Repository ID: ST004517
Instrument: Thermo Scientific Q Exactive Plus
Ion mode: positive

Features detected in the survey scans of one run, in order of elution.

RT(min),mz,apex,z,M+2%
9.68,569.3497,2.5e6,2,-
9.68,560.8366,1.1e6,2,-
9.68,695.3470,5.9e5,1,-
9.68,552.3230,5.2e5,2,-
9.70,753.4698,1.9e6,2,-
9.70,744.9565,5.9e5,2,-
9.70,554.3264,5.8e5,2,-
9.70,518.0029,4.6e5,-,-
9.70,682.3266,4.5e5,1,-
9.70,509.9764,4.4e5,-,-
9.71,570.3084,1.4e6,1,-
9.71,488.2936,9.7e5,3,-
9.71,738.4465,8.2e5,2,-
9.72,492.6338,1.7e6,3,-
9.72,486.9584,1.6e6,3,-
9.72,481.2831,1.2e6,3,-
9.74,343.1910,4.9e5,2,-
9.74,489.9549,4.5e5,3,-
9.75,190.0860,1.3e6,1,-
9.75,291.1700,6.3e5,1,-
9.75,130.0650,5.8e5,-,-
9.75,495.6302,5.2e5,-,-
9.78,591.3627,2.6e6,2,-
9.78,775.4831,1.5e6,2,-
9.78,582.8495,1.1e6,2,-
9.78,574.3364,6.0e5,2,-
9.79,512.9845,4.2e6,3,-
9.79,501.6335,1.7e6,3,-
9.79,507.3093,1.7e6,3,-
9.79,495.9585,1.2e6,3,-
9.79,576.3395,5.0e5,2,-
9.79,760.4596,5.0e5,2,-
9.80,502.9687,8.5e5,3,-
9.80,345.0965,5.8e5,1,-
9.82,756.3995,3.8e6,1,10
9.82,510.3054,6.7e5,-,-
9.82,739.3730,5.8e5,1,-
9.82,504.6298,5.0e5,3,-
9.84,797.4957,1.1e6,2,-
9.86,604.8623,9.4e5,2,-
9.86,596.3487,4.5e5,2,-
9.87,613.3755,2.1e6,2,-
9.87,516.3087,1.7e6,3,-
9.87,521.9842,1.5e6,3,-
9.87,510.6342,1.2e6,3,-
9.87,782.4724,4.9e5,2,-
9.88,88.0756,1.8e6,-,-
9.88,365.2039,1.0e6,2,-
9.88,517.6439,9.4e5,3,-
9.88,524.9805,7.1e5,-,-
9.88,519.3054,4.8e5,3,-
9.88,356.6905,4.7e5,2,-
9.90,442.3154,9.5e5,1,-
9.90,598.3522,5.7e5,2,-
9.90,371.2574,4.9e5,-,-
9.91,819.5086,9.5e5,2,-
9.91,470.2275,7.2e5,1,-
9.92,800.4253,3.5e6,1,11
9.92,452.3110,6.4e5,1,-
9.92,783.3990,4.8e5,1,-
9.94,542.3349,4.2e6,3,-
9.94,287.1961,2.6e6,1,-
9.94,536.6596,1.7e6,3,-
9.94,530.9841,1.7e6,3,-
9.94,525.3094,1.3e6,3,-
9.95,635.3886,2.1e6,2,-
9.95,532.3190,8.2e5,3,-
9.95,626.8754,7.9e5,2,-
9.95,293.1954,5.8e5,1,-
9.95,539.6561,5.4e5,-,-
9.95,533.9805,5.0e5,3,-
9.95,429.6043,4.7e5,3,-
9.98,841.5223,6.3e5,2,-
9.98,405.1174,5.7e5,-,-
9.98,620.3653,4.9e5,2,-
9.99,407.2787,3.8e6,1,-
10.01,557.0108,3.6e6,3,-
10.01,551.3352,1.6e6,3,-
10.01,545.6596,1.5e6,3,-
10.01,539.9849,1.2e6,3,-
10.01,387.2170,1.1e6,2,-
10.01,378.7038,5.2e5,2,-
10.02,554.3319,5.2e5,-,-
10.03,564.6751,3.3e6,3,-
10.03,657.4018,1.5e6,2,-
10.03,546.9944,9.1e5,3,-
10.03,648.8887,6.4e5,2,-
10.03,423.7581,5.3e5,2,-
10.03,428.2659,4.6e5,-,-
10.04,431.2431,2.8e6,2,-
10.04,844.4518,2.4e6,1,11
10.04,422.7298,1.6e6,2,-
10.04,444.2796,1.2e6,3,-
10.04,414.2165,9.2e5,2,-
10.04,428.0150,6.4e5,2,-
10.04,863.5350,6.4e5,2,-
10.04,424.0091,6.0e5,-,-
10.04,305.1855,5.1e5,-,-
10.04,440.7847,4.7e5,-,-
10.06,470.2277,1.0e6,1,-
10.07,571.6861,3.8e6,3,-
10.07,566.0107,1.5e6,3,-
10.07,560.3354,1.3e6,3,-
10.07,554.6608,1.1e6,3,-
10.08,451.7915,1.4e6,2,-
10.08,561.6698,8.1e5,3,-
10.08,569.0072,5.3e5,-,-
10.08,442.3158,4.7e5,-,-
10.10,590.7016,4.2e6,3,-
10.10,585.0262,4.0e6,3,-
10.10,579.3506,3.1e6,3,-
10.10,384.2950,2.0e6,1,-
10.10,452.0423,1.4e6,-,-
10.10,439.2725,1.1e6,-,-
10.10,434.7650,1.1e6,2,-
10.10,439.0217,1.1e6,2,-
10.10,443.5291,8.2e5,1,-
10.10,435.0158,8.0e5,-,-
10.10,443.2782,7.6e5,2,-
10.10,447.5349,7.6e5,2,-
10.10,885.5487,6.8e5,2,-
10.10,447.7855,6.3e5,-,-
10.11,458.9548,1.5e6,3,-
10.11,367.2686,1.3e6,1,-
10.11,679.4148,1.1e6,2,-
10.11,453.2795,5.4e5,3,-
10.12,586.3615,4.0e6,3,-
10.12,580.6861,1.6e6,3,-
10.12,575.0106,1.5e6,3,-
10.12,569.3354,1.1e6,3,-
10.12,817.5807,7.9e5,-,-
10.12,431.2762,6.3e5,-,-
10.12,400.7169,5.7e5,2,-
10.12,426.3206,5.5e5,-,-
10.12,392.2035,4.5e5,2,-
10.14,444.7429,2.5e6,2,-
10.14,409.2302,1.6e6,2,-
10.14,436.2297,1.5e6,2,-
10.14,888.4780,1.4e6,1,12
10.14,452.3110,5.3e5,1,-
10.15,605.3767,3.6e6,3,-
10.15,599.7012,3.6e6,3,-
10.15,594.0258,3.2e6,3,-
10.15,462.7978,3.1e6,2,-
10.15,463.0486,2.8e6,-,-
10.15,450.0280,1.7e6,2,-
10.15,445.7714,1.5e6,2,-
10.15,450.2789,1.5e6,1,-
10.15,458.5412,1.5e6,2,-
10.15,446.0223,1.4e6,1,-
10.15,454.2846,1.3e6,2,-
10.15,458.7920,1.1e6,-,-
10.15,454.5353,1.0e6,-,-
10.15,576.3447,8.7e5,3,-
10.15,463.5501,5.3e5,-,-
10.15,907.5618,5.0e5,2,-
10.15,583.6826,4.7e5,-,-
10.16,244.1453,7.1e5,-,-
10.18,506.3058,4.7e5,-,-
10.19,601.0367,3.1e6,3,-
10.19,256.1452,2.0e6,2,-
10.19,473.6301,1.7e6,3,-
10.19,595.3614,1.2e6,3,-
10.19,589.6857,1.1e6,3,-
10.19,584.0113,8.5e5,3,-
10.19,701.4276,7.1e5,2,-
10.19,467.9548,6.2e5,-,-
10.20,469.5477,1.6e6,2,-
10.20,474.5565,1.1e6,-,-
10.20,591.0200,7.7e5,3,-
10.20,929.5742,5.4e5,2,-
10.22,614.3768,2.6e6,3,-
10.22,620.0522,2.4e6,3,-
10.22,608.7012,1.9e6,3,-
10.22,456.7778,1.8e6,2,-
10.22,465.5419,1.8e6,-,-
10.22,461.0345,1.8e6,2,-
10.22,461.2854,1.8e6,-,-
10.22,469.7985,1.7e6,-,-
10.22,465.2912,1.6e6,2,-
10.22,457.0287,1.5e6,1,-
10.22,119.0853,7.4e5,-,-
10.22,305.1855,5.2e5,-,-
10.24,615.7121,2.9e6,3,-
10.24,466.7560,2.9e6,2,-
10.24,458.2427,1.6e6,2,-
10.24,431.2431,1.5e6,2,-
10.24,610.0368,1.1e6,3,-
10.24,604.3612,1.0e6,3,-
10.24,598.6866,8.0e5,3,-
10.24,422.7298,7.1e5,2,-
10.24,932.5043,6.1e5,1,-
10.26,488.3058,2.1e6,3,-
10.26,466.2930,7.8e5,2,-
10.26,605.6953,7.4e5,3,-
10.26,466.5436,6.9e5,-,-
10.26,482.6300,6.2e5,3,-
10.26,723.4409,6.0e5,2,-
10.27,472.0410,2.4e6,2,-
10.27,629.0521,2.3e6,3,-
